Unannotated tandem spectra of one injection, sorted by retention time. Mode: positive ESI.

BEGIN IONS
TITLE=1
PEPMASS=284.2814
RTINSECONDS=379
284.2814 100
88.0426 10
102.0599 9
130.0955 4
116.0774 4
214.1983 3
100.0442 2
186.1653 2
95.0542 2
200.1788 2
86.0258 2
125.0683 2
97.0332 1
111.0538 1
85.0670 1
74.0246 1
END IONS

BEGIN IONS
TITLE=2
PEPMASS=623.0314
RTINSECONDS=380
540.0040 100
623.0317 77
477.9851 39
558.0145 33
475.9904 24
393.9632 23
455.9817 20
415.9663 15
413.9706 13
331.9428 12
541.0066 10
351.9504 9
289.9306 7
457.9791 6
353.9467 5
269.9221 5
395.9596 5
290.9135 5
125.9642 5
373.9564 4
291.9252 4
478.9789 4
287.9333 4
329.9459 4
333.9395 4
311.9357 4
559.0153 4
247.9172 3
END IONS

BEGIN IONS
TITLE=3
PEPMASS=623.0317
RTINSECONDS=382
540.0036 100
623.0308 75
477.9848 37
558.0141 32
393.9626 25
475.9897 23
455.9831 22
415.9646 14
413.9706 14
331.9431 14
351.9512 9
541.0081 9
289.9302 8
457.9761 6
269.9221 5
287.9336 5
290.9144 5
395.9575 5
291.9258 4
333.9394 4
373.9561 4
311.9335 4
353.9450 4
329.9469 4
309.9405 4
125.9644 4
349.9549 3
END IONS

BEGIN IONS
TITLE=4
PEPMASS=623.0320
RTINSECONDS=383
540.0032 100
623.0324 75
477.9853 36
558.0154 33
393.9627 23
475.9891 22
455.9818 21
415.9659 15
413.9694 14
331.9429 14
351.9503 10
541.0054 8
289.9291 7
457.9780 6
353.9476 5
333.9391 5
287.9340 5
290.9128 5
373.9588 4
269.9228 4
291.9250 4
125.9639 4
395.9599 4
478.9838 4
559.0193 3
416.9504 3
329.9470 3
END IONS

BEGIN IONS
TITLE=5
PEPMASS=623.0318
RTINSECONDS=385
540.0034 100
623.0314 72
558.0145 36
477.9852 34
393.9624 26
475.9894 23
455.9823 19
413.9691 14
331.9431 13
415.9653 13
351.9507 10
541.0074 10
289.9302 7
457.9781 6
373.9559 6
353.9456 5
269.9222 5
287.9344 4
291.9272 4
333.9401 4
395.9574 4
329.9478 4
125.9634 4
311.9359 4
290.9162 4
478.9823 4
END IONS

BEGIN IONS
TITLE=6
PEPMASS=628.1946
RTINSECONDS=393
355.0601 100
299.0489 66
223.0456 52
284.9956 37
225.0253 34
356.0603 31
359.0179 24
357.0573 22
371.0925 17
300.0492 15
281.0356 14
285.9969 14
301.0462 11
360.0187 10
266.9846 9
341.0069 9
167.0337 8
286.9944 8
226.0265 8
224.0487 7
372.0909 6
429.0852 6
283.2482 6
73.0116 6
625.0338 5
361.0198 5
358.0529 5
149.0194 5
END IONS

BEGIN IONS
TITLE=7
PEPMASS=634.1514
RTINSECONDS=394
634.1505 100
357.0579 23
358.0571 20
286.9916 12
361.0168 10
373.0906 10
359.0573 10
285.9989 10
300.0507 9
226.0249 9
355.0574 8
301.0451 8
356.0632 8
224.0442 8
225.0442 8
299.0481 7
225.0231 7
268.9809 7
227.0262 6
223.0426 6
194.9796 6
359.0229 5
302.0540 5
184.8661 5
73.0109 5
287.9901 4
END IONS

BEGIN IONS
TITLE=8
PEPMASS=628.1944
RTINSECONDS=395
355.0602 100
284.9964 58
299.0496 54
223.0450 54
356.0603 44
225.0239 32
359.0177 29
285.9952 20
300.0502 19
357.0587 18
281.0364 15
266.9848 13
625.0334 13
371.0930 12
167.0326 11
224.0451 11
73.0111 10
341.0080 10
361.0211 10
286.9940 9
301.0472 9
373.0784 9
360.0169 8
149.0209 8
226.0270 7
303.0085 7
372.0922 7
268.9632 6
END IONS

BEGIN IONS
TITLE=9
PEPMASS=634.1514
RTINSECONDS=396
634.1514 100
358.0598 19
300.0505 17
356.0608 16
223.0469 16
359.0604 14
357.0560 13
299.0538 12
286.9973 11
225.0475 9
301.0465 9
226.0267 8
184.8688 7
361.0226 7
225.0211 6
631.4879 6
285.9962 6
227.0249 6
302.0565 6
329.2334 6
224.0411 6
END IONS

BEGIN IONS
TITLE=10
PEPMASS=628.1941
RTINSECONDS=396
355.0592 100
299.0494 66
223.0457 48
284.9958 47
356.0609 40
225.0249 40
359.0180 27
224.0469 20
300.0498 19
625.0369 18
266.9837 17
73.0121 15
357.0577 15
285.9966 14
371.0901 14
286.9926 14
283.2491 13
226.0254 12
341.0061 11
281.0339 11
297.0694 10
167.0297 9
282.0399 9
372.0967 8
91.0249 8
361.0202 8
624.0349 8
301.0479 7
END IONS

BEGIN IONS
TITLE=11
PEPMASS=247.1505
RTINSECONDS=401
124.0588 100
148.0611 22
120.0522 11
154.0498 8
107.0299 8
165.0905 7
125.0590 4
83.0240 3
189.0953 2
98.0278 2
END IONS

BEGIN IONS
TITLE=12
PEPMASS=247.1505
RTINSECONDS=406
124.0590 100
148.0617 24
120.0530 20
125.0626 9
165.0895 6
107.0303 5
154.0463 4
83.0284 4
103.0232 3
70.0281 3
149.0682 3
END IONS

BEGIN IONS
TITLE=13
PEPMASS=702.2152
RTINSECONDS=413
355.0604 100
299.0493 60
359.0200 58
223.0450 53
284.9962 42
356.0608 40
429.0822 27
225.0267 25
357.0575 23
371.0924 22
360.0213 19
300.0491 16
341.0092 15
281.0386 15
73.0107 15
361.0186 12
430.0835 12
194.9814 11
285.9979 11
372.0936 11
266.9853 10
297.0693 10
149.0198 9
167.0304 9
226.0293 8
224.0450 8
286.9944 6
91.0237 6
END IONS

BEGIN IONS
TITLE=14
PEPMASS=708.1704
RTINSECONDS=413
708.1725 100
357.0582 22
356.0588 14
361.0175 12
358.0594 11
299.0474 11
301.0444 11
537.4827 11
223.0462 10
284.9972 9
300.0503 8
431.0835 8
286.9947 7
360.0219 7
224.0493 7
73.0123 7
355.0611 6
299.2481 6
362.0190 5
285.9925 5
225.0300 5
373.0923 5
551.3333 4
607.3942 4
359.0532 4
538.4889 4
363.0201 4
359.0154 4
END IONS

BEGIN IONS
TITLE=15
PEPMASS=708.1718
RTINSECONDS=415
708.1707 100
357.0568 28
361.0163 15
355.0568 14
356.0634 13
358.0638 12
299.0474 12
301.0481 11
537.4814 11
284.9959 9
299.2437 8
223.0438 7
224.0477 6
300.0471 6
373.0902 6
362.0142 6
551.3267 6
371.0966 6
225.0337 5
167.0313 5
73.0112 5
360.0264 5
283.0347 5
287.9966 4
359.0530 4
538.4921 4
226.0376 4
359.0178 4
END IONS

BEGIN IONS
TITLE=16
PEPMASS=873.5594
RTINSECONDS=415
873.5590 100
283.0058 6
593.5491 1
301.1042 1
645.3412 1
708.1674 1
707.1691 1
387.2648 1
END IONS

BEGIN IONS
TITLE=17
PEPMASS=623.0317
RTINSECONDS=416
540.0034 100
623.0315 71
477.9847 39
558.0145 32
393.9636 25
475.9893 24
455.9821 19
413.9697 15
415.9650 14
331.9433 14
351.9508 11
541.0054 10
289.9311 8
457.9796 8
353.9461 6
291.9254 5
269.9214 5
125.9633 4
287.9346 4
329.9479 4
333.9367 4
311.9362 4
290.9135 4
395.9595 4
373.9574 4
349.9560 4
274.9194 3
309.9390 3
END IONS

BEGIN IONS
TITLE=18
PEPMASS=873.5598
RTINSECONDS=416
873.5593 100
283.0048 4
711.5005 1
END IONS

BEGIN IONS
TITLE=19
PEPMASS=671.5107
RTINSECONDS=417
311.2824 100
283.2501 88
668.6200 26
312.2855 25
284.2530 17
355.2382 14
669.6187 12
369.2545 10
285.2287 9
359.0219 8
299.2500 6
167.0323 6
111.0865 6
109.0005 5
313.2865 5
360.0154 5
109.0726 5
551.5021 4
127.0095 3
300.2502 3
211.1265 3
362.0182 3
71.0482 3
401.9692 3
END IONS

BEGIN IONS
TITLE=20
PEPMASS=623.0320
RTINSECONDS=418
540.0036 100
623.0319 78
477.9850 39
558.0148 34
393.9631 26
475.9892 23
455.9829 22
413.9706 16
331.9438 15
415.9662 15
351.9509 11
541.0052 10
289.9316 7
457.9788 7
373.9561 6
353.9466 6
329.9482 5
287.9350 5
269.9222 5
333.9391 5
291.9269 5
478.9853 4
125.9639 4
290.9157 4
395.9592 4
311.9365 4
309.9391 3
559.0216 3
END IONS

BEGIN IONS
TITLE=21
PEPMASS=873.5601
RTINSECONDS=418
873.5589 100
283.0074 9
591.5394 2
631.3244 1
593.5480 1
645.3475 1
194.9810 1
END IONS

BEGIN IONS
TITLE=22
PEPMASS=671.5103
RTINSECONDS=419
311.2834 100
283.2492 85
284.2503 21
312.2872 20
668.6205 19
669.6248 14
299.2470 11
285.2296 8
369.2552 7
109.0729 6
355.2380 6
592.4966 5
95.0550 5
551.4911 4
356.2415 3
183.0455 3
313.3073 3
127.0109 3
552.5034 3
123.0169 3
286.2287 3
359.0213 3
81.0340 2
313.2207 2
123.0899 2
END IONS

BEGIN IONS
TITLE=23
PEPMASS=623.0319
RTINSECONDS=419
540.0044 100
623.0316 84
477.9846 40
558.0151 31
475.9897 24
393.9637 23
455.9831 22
413.9702 15
415.9661 14
331.9438 14
541.0064 10
351.9512 9
289.9300 9
457.9778 7
290.9149 5
287.9343 5
353.9453 5
329.9473 5
395.9588 5
311.9359 5
125.9634 5
269.9231 4
291.9268 4
333.9394 4
478.9850 4
352.9353 3
END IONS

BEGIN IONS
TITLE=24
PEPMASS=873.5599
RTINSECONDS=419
873.5589 100
283.0055 7
591.5330 1
645.3374 1
617.3142 1
631.3262 1
593.5375 1
162.8812 1
594.5478 1
END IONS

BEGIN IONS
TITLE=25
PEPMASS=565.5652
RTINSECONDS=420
310.2985 100
282.2662 88
311.3013 25
281.2813 17
283.2673 17
327.3252 17
309.3136 16
299.2903 14
565.5621 5
312.3087 5
284.2792 4
300.2950 3
328.3238 3
END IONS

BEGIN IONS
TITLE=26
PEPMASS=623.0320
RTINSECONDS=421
540.0035 100
623.0317 70
477.9851 40
558.0150 32
475.9894 26
393.9628 25
455.9821 21
413.9698 16
331.9434 14
415.9657 14
351.9496 10
541.0045 9
289.9301 8
457.9791 6
353.9456 5
290.9131 5
287.9337 5
329.9475 5
269.9223 5
333.9384 5
125.9635 5
373.9551 5
291.9259 4
395.9591 4
274.9188 4
411.9752 4
349.9547 4
309.9388 3
END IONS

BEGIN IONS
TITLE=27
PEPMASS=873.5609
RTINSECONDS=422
873.5579 100
283.0064 13
592.5447 2
END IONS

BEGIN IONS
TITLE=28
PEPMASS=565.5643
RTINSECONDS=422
282.2657 100
310.2983 94
311.3000 23
283.2687 21
299.2927 18
327.3252 17
309.3159 16
281.2806 14
328.3315 8
565.5666 5
312.3043 4
300.2980 4
284.2697 3
END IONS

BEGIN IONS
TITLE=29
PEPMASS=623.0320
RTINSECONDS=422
540.0038 100
623.0319 75
477.9847 43
558.0142 34
393.9630 25
475.9894 25
455.9827 20
413.9699 17
415.9653 15
331.9429 14
351.9498 9
541.0057 8
289.9305 8
457.9778 8
269.9218 7
287.9345 5
125.9642 5
353.9442 5
329.9475 5
291.9263 5
395.9608 5
290.9138 5
333.9384 4
373.9562 4
274.9177 4
478.9823 4
311.9355 4
352.9347 4
END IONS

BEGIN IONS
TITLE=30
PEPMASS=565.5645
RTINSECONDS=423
310.2983 100
282.2657 89
283.2683 21
311.3037 18
309.3135 16
281.2809 16
299.2929 15
327.3268 14
300.2972 6
328.3261 4
284.2726 3
565.5665 2
312.3056 2
END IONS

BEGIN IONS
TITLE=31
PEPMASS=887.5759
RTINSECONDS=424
887.5746 100
END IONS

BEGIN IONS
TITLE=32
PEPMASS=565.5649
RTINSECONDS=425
282.2661 100
310.2985 100
311.3003 32
283.2687 22
299.2939 19
281.2814 19
309.3138 16
327.3255 14
300.2970 8
565.5621 5
328.3278 5
284.2758 4
312.3090 2
END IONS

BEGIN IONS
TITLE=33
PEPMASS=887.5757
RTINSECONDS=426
887.5754 100
370.2631 1
END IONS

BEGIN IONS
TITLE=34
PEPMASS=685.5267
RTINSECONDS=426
299.2444 100
369.2538 96
108.9980 25
370.2581 25
327.2404 17
300.2472 17
127.0109 12
109.0710 12
137.1075 12
311.2840 10
225.2026 10
95.0533 10
207.1913 8
111.0881 8
123.0890 8
97.0697 7
151.1247 6
80.9999 6
243.2149 5
183.0449 5
81.0363 5
103.0081 5
297.2672 5
682.6434 5
523.4678 5
407.2753 5
110.0016 4
283.2479 4
END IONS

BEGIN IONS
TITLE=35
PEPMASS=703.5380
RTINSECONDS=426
369.2544 100
145.0240 47
387.2673 31
127.0112 28
299.2458 26
225.2031 24
108.9985 23
370.2580 23
207.1917 22
95.0532 20
137.1061 16
109.0714 15
111.0871 15
123.0887 15
151.1234 14
84.9951 13
388.2699 10
97.0691 10
243.2148 10
125.1042 10
300.2477 7
80.9998 6
99.0132 6
226.2064 6
81.0357 6
96.9969 6
194.9828 6
523.4703 5
END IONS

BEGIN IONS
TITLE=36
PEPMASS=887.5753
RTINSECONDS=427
887.5762 100
370.2586 1
369.2559 1
387.2685 1
END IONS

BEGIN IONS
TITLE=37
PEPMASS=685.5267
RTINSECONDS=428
299.2454 100
369.2525 88
108.9988 32
370.2562 30
300.2480 26
95.0536 23
127.0117 22
327.2403 18
80.9995 17
137.1059 16
109.0714 14
111.0877 14
123.0894 12
311.2803 12
207.1908 12
183.0449 11
297.2668 11
201.0584 11
685.5300 10
151.1244 10
225.2043 9
97.0708 9
523.4734 8
243.2166 7
125.1036 6
81.0365 6
683.6418 6
587.4973 5
END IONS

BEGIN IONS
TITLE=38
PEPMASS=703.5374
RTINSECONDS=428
369.2550 100
145.0237 49
387.2654 28
127.0109 27
370.2575 26
299.2448 25
108.9983 22
225.2034 20
207.1913 20
95.0539 20
123.0884 16
109.0714 16
111.0875 14
137.1060 14
84.9952 14
151.1232 12
97.0697 10
194.9821 10
81.0367 9
388.2662 8
243.2151 8
125.1034 7
226.2084 7
96.9971 6
83.0519 5
371.2619 5
80.9986 4
99.0104 4
END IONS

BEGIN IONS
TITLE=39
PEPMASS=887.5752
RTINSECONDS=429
887.5746 100
END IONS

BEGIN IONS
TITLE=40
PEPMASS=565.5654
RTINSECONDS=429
282.2656 100
310.2989 95
311.3035 23
283.2693 21
309.3149 16
327.3260 16
299.2910 15
281.2811 13
565.5621 5
328.3290 4
300.2956 4
312.3049 4
END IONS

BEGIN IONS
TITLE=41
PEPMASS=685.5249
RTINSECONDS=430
299.2460 100
369.2527 100
370.2595 37
311.2828 26
127.0116 23
108.9968 19
300.2475 17
283.2503 16
109.0722 13
327.2439 12
297.2279 12
297.2646 11
137.1058 11
225.2051 10
151.1244 10
123.0888 10
81.0015 8
328.2503 8
81.0362 8
682.6381 7
159.0429 7
125.1053 7
111.0873 6
298.2675 6
510.4459 6
145.0250 6
243.2136 5
95.0543 5
END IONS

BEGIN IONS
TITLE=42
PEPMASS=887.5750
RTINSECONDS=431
887.5750 100
369.2538 1
388.2671 1
END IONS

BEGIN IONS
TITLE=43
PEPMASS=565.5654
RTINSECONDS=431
310.2985 100
282.2653 99
283.2675 25
311.3027 22
309.3148 18
299.2935 18
327.3254 15
281.2800 14
328.3298 7
565.5637 5
300.2970 3
312.3056 2
END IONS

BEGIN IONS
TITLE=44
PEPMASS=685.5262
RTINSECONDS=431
369.2545 100
299.2452 90
370.2575 38
95.0544 30
109.0707 23
108.9996 22
311.2835 22
300.2483 17
137.1074 16
327.2439 14
225.2036 13
207.1920 10
123.0875 9
111.0876 8
283.2534 8
297.2297 8
183.0429 7
682.6298 7
312.2853 7
125.1055 7
81.0353 6
407.2794 6
194.9797 6
243.2162 6
297.2615 6
201.0537 6
85.0683 6
127.0099 6
END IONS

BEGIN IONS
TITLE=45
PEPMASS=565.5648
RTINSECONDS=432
310.2983 100
282.2656 99
311.3016 25
283.2685 23
299.2936 18
327.3261 17
281.2809 17
309.3147 14
328.3292 6
300.2992 4
565.5638 3
312.3048 3
284.2722 3
END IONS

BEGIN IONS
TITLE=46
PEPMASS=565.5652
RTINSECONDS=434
310.2986 100
282.2660 92
311.3022 23
283.2692 19
309.3137 18
299.2924 16
281.2816 16
327.3261 15
300.2963 4
328.3281 3
565.5657 3
312.3017 2
END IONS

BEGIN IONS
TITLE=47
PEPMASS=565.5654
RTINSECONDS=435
310.2982 100
282.2652 96
311.3015 25
283.2692 22
299.2921 16
327.3265 16
281.2815 16
309.3141 14
328.3304 5
300.2963 4
312.3066 4
565.5630 3
284.2709 2
END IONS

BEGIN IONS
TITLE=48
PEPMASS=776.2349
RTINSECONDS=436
355.0603 100
299.0487 53
359.0189 50
356.0613 38
223.0454 32
284.9962 28
357.0581 27
371.0926 26
429.0823 19
225.0257 16
300.0491 16
281.0383 15
341.0077 14
360.0207 13
430.0826 12
301.0468 10
361.0159 10
297.0686 10
149.0194 9
373.0795 8
372.0912 8
167.0324 7
224.0473 7
358.0587 7
285.9951 7
194.9839 7
266.9826 7
445.1133 7
END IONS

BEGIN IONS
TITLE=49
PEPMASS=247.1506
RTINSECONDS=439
124.0588 100
148.0613 36
165.0883 12
107.0297 6
154.0498 5
172.0877 5
98.0294 5
120.0531 4
125.0613 4
83.0272 3
121.0559 3
189.0872 2
END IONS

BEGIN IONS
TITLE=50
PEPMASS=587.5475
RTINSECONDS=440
587.5468 100
558.0128 15
586.0428 4
475.9853 3
475.1784 2
455.9729 2
255.2184 2
419.1141 2
END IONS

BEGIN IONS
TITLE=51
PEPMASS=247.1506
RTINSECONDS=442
124.0589 100
148.0625 24
107.0308 11
120.0531 10
165.0899 8
154.0493 5
83.0251 3
125.0609 3
189.0906 3
245.1113 2
END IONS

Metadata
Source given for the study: Skin microbe isolates
Acquired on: impact HD
Setting: human skin isolate
Medium: TSB
Extract: SPE HLB, 100% MeOH elution
Material: culture extract of skin isolate
Study: Human Skin Microbiome Isolates
MassIVE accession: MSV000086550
